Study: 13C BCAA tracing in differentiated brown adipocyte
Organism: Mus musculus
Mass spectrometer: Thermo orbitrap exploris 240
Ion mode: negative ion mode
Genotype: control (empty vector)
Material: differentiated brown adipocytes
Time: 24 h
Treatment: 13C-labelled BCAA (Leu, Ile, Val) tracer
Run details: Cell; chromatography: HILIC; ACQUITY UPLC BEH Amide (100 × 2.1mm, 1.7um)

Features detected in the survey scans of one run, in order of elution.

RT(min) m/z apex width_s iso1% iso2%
1.84 166.051 4.7e6 9 - -
1.93 151.061 1.6e6 3 - -
1.94 304.079 6.0e6 9 13 1
1.94 141.017 3.3e6 43 - -
1.97 277.060 8.0e6 6 11 31
1.97 251.142 3.0e6 12 12 -
1.97 193.072 1.8e6 8 9 -
1.98 122.976 3.3e7 14 - -
1.98 124.972 1.4e6 13 - -
2.00 172.958 8.5e6 6 - -
2.00 166.051 5.0e6 9 10 -
2.00 89.024 3.2e6 5 - -
2.00 356.103 3.0e6 8 13 4
2.00 232.925 2.6e6 18 - -
2.00 210.974 2.3e6 16 - -
2.00 135.045 1.7e6 3 - -
2.00 157.087 1.5e6 7 8 -
2.00 267.109 1.4e6 11 11 -
2.01 241.083 2.6e7 6 13 1
2.01 301.104 1.8e7 7 15 1
2.01 91.040 4.4e6 3 - -
2.01 190.949 2.1e6 3 - -
2.01 193.054 1.4e6 3 - -
2.01 232.979 1.4e6 16 - -
2.01 154.947 1.3e6 17 - -
2.02 202.079 1.2e8 30 - -
2.02 191.073 1.4e7 4 6 1
2.02 179.035 1.3e7 4 - -
2.02 111.020 5.4e6 5 - -
2.02 225.044 4.4e6 3 - -
2.02 190.077 3.5e6 11 6 24
2.02 155.002 2.6e6 31 - -
2.02 340.107 2.4e6 3 12 -
2.02 140.986 2.2e6 9 3 -
2.02 283.264 1.4e6 18 - -
2.05 151.061 5.5e7 8 - -
2.07 132.996 2.0e6 12 5 -
2.07 148.062 1.4e6 13 6 -
2.08 179.035 1.7e7 4 - -
2.08 91.040 6.5e6 4 2 -
